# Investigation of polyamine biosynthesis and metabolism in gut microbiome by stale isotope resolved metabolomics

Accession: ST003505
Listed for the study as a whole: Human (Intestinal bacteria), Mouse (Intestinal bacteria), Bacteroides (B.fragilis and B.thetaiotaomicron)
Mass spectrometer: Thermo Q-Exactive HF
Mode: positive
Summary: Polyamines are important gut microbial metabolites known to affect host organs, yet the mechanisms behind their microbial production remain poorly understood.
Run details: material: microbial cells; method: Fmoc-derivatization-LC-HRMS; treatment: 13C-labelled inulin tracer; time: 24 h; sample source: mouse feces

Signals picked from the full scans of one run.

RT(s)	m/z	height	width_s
145	120.024	9.7e5	4
145	130.154	7.0e5	7
145	276.134	2.7e6	8
145	130.123	8.0e5	6
145	149.045	5.8e5	8
145	136.021	1.9e6	5
146	91.039	2.0e6	12
146	263.139	5.8e5	7
146	102.092	8.1e5	6
146	149.045	5.9e5	4
147	115.039	6.3e5	2
147	135.117	1.3e6	2
148	79.055	2.1e6	4
148	121.101	9.8e5	2
148	87.081	8.1e5	1
148	101.096	1.7e6	7
148	115.039	1.3e6	1
148	130.123	7.8e5	6
149	139.112	1.4e6	2
149	130.154	6.8e5	4
150	79.055	1.9e6	5
150	136.021	1.7e6	1
150	130.155	7.4e5	5
150	128.951	1.2e6	9
150	225.060	7.7e5	275
151	149.977	6.8e5	4
151	296.131	2.4e6	8
152	102.128	1.6e6	22
152	293.190	6.6e5	8
152	159.065	1.2e6	124
152	129.127	8.7e5	6
152	283.105	7.2e5	8
152	91.039	2.0e6	11
152	130.008	8.9e5	4
153	251.123	5.4e5	9
153	130.154	6.3e5	4
154	129.127	9.1e5	12
154	108.053	8.2e5	2
154	130.123	8.1e5	3
154	95.086	6.5e5	13
154	206.066	5.2e5	10
154	136.021	1.8e6	4
154	121.101	8.3e5	6
154	97.102	7.0e5	13
154	228.047	6.8e5	8
154	149.045	5.6e5	3
155	283.175	7.6e5	8
155	299.079	6.9e5	275
155	171.113	1.4e6	8
155	130.008	9.4e5	5
156	135.117	1.4e6	11
156	121.101	8.8e5	4
156	106.992	5.8e5	16
156	79.055	2.0e6	7
156	130.154	6.7e5	5
156	300.201	5.2e5	8
157	120.024	1.0e6	8
157	102.013	5.5e5	290
158	101.096	1.7e6	4
158	88.113	8.2e5	10
158	328.223	7.4e5	34
158	137.060	6.2e5	69
158	203.139	5.5e5	7
158	136.021	1.9e6	3
158	80.050	1.2e6	37
158	115.039	1.4e6	3
158	149.045	5.4e5	2
159	130.123	7.9e5	4
159	115.112	1.3e6	13
159	139.112	1.5e6	4
159	130.008	9.4e5	2
160	91.039	1.9e6	2
160	101.096	1.6e6	2
160	87.081	8.0e5	2
161	149.045	6.1e5	5
161	211.107	5.0e5	9
161	136.021	1.9e6	2
161	80.050	1.1e6	1
161	79.055	1.9e6	2
161	229.118	1.2e6	9
161	128.951	1.2e6	4
161	130.123	7.1e5	4
161	88.076	5.8e5	29
162	101.096	1.6e6	4
162	120.024	9.7e5	5
162	225.123	7.6e5	9
162	95.086	6.4e5	5
162	245.186	1.1e6	7
162	242.150	1.0e6	9
162	130.008	9.2e5	3
163	97.102	7.1e5	32
163	91.039	1.9e6	3
164	130.123	7.7e5	7
164	101.096	1.7e6	4
164	87.081	8.0e5	3
164	130.154	7.8e5	10
164	136.021	1.9e6	3
164	80.050	1.2e6	7
164	130.008	8.5e5	2
165	139.112	1.6e6	5
165	121.101	8.5e5	12
165	106.992	5.5e5	9
165	149.045	5.7e5	2
166	81.070	2.6e6	7
166	91.039	1.9e6	3
167	87.081	8.5e5	1
167	97.065	5.4e5	14
167	91.040	1.7e6	2
167	101.097	1.7e6	1
168	130.966	5.8e5	3
169	85.065	9.9e5	5
169	120.024	8.5e5	4
170	128.951	1.1e6	6
170	129.127	9.7e5	5
170	102.092	7.5e5	17
170	130.154	7.0e5	14
170	149.045	6.4e5	6
170	109.101	5.8e5	32
171	87.081	9.6e5	7
171	79.055	1.9e6	1
173	135.117	1.4e6	18
173	129.127	8.9e5	4
173	120.024	7.3e5	1
173	149.045	5.8e5	2
174	295.165	5.7e5	6
174	130.966	5.7e5	7
174	288.191	2.6e6	7
174	130.008	9.9e5	20
175	149.045	5.9e5	7
175	111.117	5.7e5	242
176	106.992	5.8e5	12
176	128.951	1.0e6	2
176	88.113	8.0e5	8
177	130.050	1.0e6	2
177	79.055	2.0e6	8
177	85.065	9.9e5	6
177	121.101	8.6e5	3
177	83.086	8.0e5	32
178	85.065	9.0e5	2
178	80.050	1.1e6	20
178	130.966	5.9e5	4
179	88.076	5.4e5	8
179	87.081	8.2e5	4
179	130.154	6.9e5	5
180	102.092	9.3e5	17
180	88.113	8.4e5	19
180	455.213	1.5e6	8
180	135.117	1.3e6	9
180	289.964	8.7e5	7
181	130.050	2.3e6	6
181	91.039	2.0e6	8
181	87.081	8.7e5	4
181	79.055	1.9e6	1
181	116.053	1.7e6	36
181	162.076	1.1e6	8
181	129.127	9.1e5	11
181	130.154	7.9e5	13
181	130.966	5.7e5	3
182	95.086	6.4e5	25
182	149.045	5.2e5	2
182	136.021	1.9e6	7
182	120.024	9.5e5	3
183	130.155	6.9e5	8
183	130.123	7.5e5	4
184	130.050	1.7e6	3
184	139.112	1.5e6	3
184	276.134	1.2e6	7
184	130.966	5.9e5	58
184	259.107	6.9e5	7
184	79.055	1.9e6	4
185	149.977	7.1e5	57
185	87.081	8.3e5	2
185	265.154	7.3e5	7
185	337.678	5.7e5	5
186	130.008	9.0e5	10
186	87.081	7.7e5	1
187	139.112	1.3e6	1
188	81.070	2.3e6	6
188	91.039	1.8e6	4
188	136.021	1.8e6	5
188	101.096	1.8e6	13
188	139.112	1.6e6	3
188	121.101	9.0e5	37
189	149.045	5.7e5	8
189	88.076	5.6e5	4
190	128.951	1.1e6	21
190	106.992	5.6e5	7
190	91.039	1.8e6	3
190	135.117	1.3e6	5
191	81.070	2.3e6	2
191	79.055	2.0e6	7
191	130.154	7.0e5	5
192	332.217	6.9e5	6
192	114.092	2.4e6	2
192	144.175	6.3e5	7
192	149.045	5.7e5	8
192	136.021	1.7e6	1
193	300.198	1.4e6	6
193	80.050	1.1e6	5
193	130.154	7.6e5	4
193	136.021	1.8e6	5
193	130.123	7.5e5	9
194	245.186	1.3e6	6
194	344.227	1.3e6	5
194	190.017	5.1e5	9
194	327.201	7.3e5	5
194	181.097	7.1e5	7
194	102.128	1.7e6	3
194	263.139	6.5e5	34
194	106.992	5.2e5	8
195	81.070	2.3e6	3
195	97.065	5.3e5	7
195	79.055	1.9e6	7
195	272.185	1.8e6	6
195	172.042	1.6e6	7
195	139.112	1.5e6	29
195	97.102	7.0e5	31
196	91.039	2.0e6	7
196	87.081	8.6e5	11
196	102.128	1.5e6	2
196	192.015	1.0e6	8
196	113.096	6.7e5	104
196	420.143	5.0e5	8
196	135.117	1.3e6	8
197	101.096	1.7e6	7
197	130.123	7.4e5	6
198	130.154	7.5e5	9
198	80.050	1.1e6	3
199	150.027	9.4e5	42
199	130.008	8.5e5	11
200	225.123	1.5e6	7
200	88.076	5.6e5	12
200	80.050	1.1e6	2
200	120.024	9.5e5	9
201	149.045	5.5e5	3
201	106.992	5.3e5	9
201	185.128	2.3e6	7
201	91.039	1.9e6	4
201	102.128	1.5e6	8
201	102.092	7.9e5	19
201	130.154	7.1e5	10
202	81.070	2.3e6	9
202	101.097	1.5e6	3
202	130.165	7.7e5	1
202	136.021	1.9e6	7
202	80.050	1.0e6	3
202	149.045	5.3e5	4
203	604.297	8.7e5	5
203	302.652	5.0e5	6
203	130.123	7.7e5	4
203	130.154	7.5e5	9
204	79.055	2.0e6	11
205	555.244	2.9e6	10
205	277.118	5.8e5	7
206	135.117	1.2e6	2
206	80.050	1.0e6	2
206	88.113	9.2e5	19
206	130.155	5.8e5	4
206	91.039	1.9e6	3
206	101.096	1.7e6	2
206	116.053	1.6e6	7
207	300.198	3.0e6	5
207	80.050	1.1e6	3
207	501.219	6.3e5	5
207	314.171	5.8e5	6
207	91.039	2.0e6	1
207	130.123	7.5e5	10
207	149.045	5.9e5	3
208	130.008	8.9e5	4
209	443.213	8.2e5	6
209	83.086	7.8e5	11
209	169.076	5.1e5	5
209	245.186	2.1e6	5
209	136.021	1.9e6	7
209	102.128	1.6e6	10
209	130.154	7.8e5	5
209	91.039	1.8e6	3
209	120.024	9.2e5	9
210	135.117	1.2e6	7
210	95.086	6.7e5	22
210	112.076	5.2e5	6
210	229.100	3.2e6	6
210	81.070	2.4e6	10
210	181.097	2.2e6	6
210	101.096	1.7e6	8
210	149.045	5.8e5	3
211	129.127	9.5e5	52
211	87.081	8.4e5	8
211	79.055	1.7e6	1
212	95.086	6.2e5	7
212	149.045	6.0e5	1
212	80.050	9.9e5	3
212	198.149	5.6e5	5
213	278.185	5.9e5	4
213	136.021	1.8e6	4
213	130.155	7.6e5	8
214	388.253	1.7e6	5
214	130.154	7.9e5	11
214	185.128	2.1e6	6
214	79.055	2.0e6	4
215	149.045	6.0e5	5
215	135.117	1.2e6	5
215	236.113	6.4e5	6
215	106.992	5.1e5	11
215	80.050	1.1e6	4
216	130.123	6.8e5	4
216	243.134	2.2e6	6
216	130.008	8.8e5	7
216	172.112	5.4e5	7
217	81.070	2.2e6	3
217	79.055	1.9e6	7
217	360.195	1.2e6	5
217	120.024	1.0e6	12
218	87.081	8.5e5	3
218	95.086	6.0e5	1
218	102.128	1.5e6	5
219	88.076	5.6e5	38
219	149.045	5.6e5	4
220	80.050	1.2e6	3
220	128.951	9.3e5	72
220	87.081	8.5e5	6
220	116.053	1.7e6	57
221	91.039	1.9e6	14
221	121.101	7.3e5	2
221	135.117	1.3e6	21
221	83.086	8.1e5	10
222	136.021	1.8e6	15
222	106.992	5.6e5	8
222	139.112	1.5e6	5
222	118.086	8.2e5	85
223	328.186	2.4e6	6
223	102.128	1.6e6	5
223	130.155	6.1e5	2
224	300.217	5.7e5	6
224	79.055	2.0e6	4
224	115.112	1.3e6	82
224	130.123	7.4e5	8
225	416.227	1.1e6	7
225	130.155	9.0e5	3
225	130.008	8.3e5	10
226	491.286	1.5e6	5
226	652.402	8.5e5	5
226	130.154	7.8e5	9
226	350.206	7.4e5	5
226	279.170	7.3e5	5
227	120.024	9.3e5	6
227	277.154	7.3e5	5
227	79.055	1.9e6	3
228	139.112	1.5e6	6
228	432.280	1.4e6	5
228	101.096	1.7e6	2
228	87.081	8.2e5	5
228	149.045	5.9e5	4
229	372.176	1.3e6	5
229	342.238	5.5e5	5
229	397.207	1.4e6	6
230	461.286	1.2e6	7
230	288.678	3.0e6	7
230	116.071	1.0e6	9
230	130.154	8.2e5	4
230	197.128	6.8e5	6
230	130.123	6.6e5	5
230	97.065	5.6e5	35
230	130.008	8.5e5	11
231	91.039	1.9e6	2
231	136.021	1.9e6	3
231	101.096	1.6e6	3
232	130.155	6.9e5	1
232	81.070	2.4e6	18
232	91.039	1.8e6	4
232	461.242	2.8e6	5
232	139.112	1.5e6	1
232	97.065	5.5e5	9
233	79.055	1.9e6	1
233	149.045	6.3e5	3
233	419.232	2.5e6	5
233	95.086	6.6e5	22
234	101.096	1.3e6	2
235	136.021	1.8e6	1
235	139.112	1.4e6	3
235	427.291	1.2e6	5
236	491.249	2.9e6	5
236	91.039	1.8e6	3
236	130.154	8.2e5	9
236	136.021	1.6e6	2
236	212.147	1.4e6	5
236	83.086	7.3e5	10
237	139.112	1.5e6	3
237	130.123	7.5e5	7
237	259.053	6.6e5	5
238	136.021	1.7e6	1
238	279.170	1.0e6	7
238	85.065	1.0e6	44
239	101.096	1.6e6	2
239	562.290	2.5e6	5
239	136.021	1.7e6	1
239	128.107	1.1e6	3
239	476.306	1.1e6	6
239	281.649	6.4e5	5
239	113.096	6.0e5	25
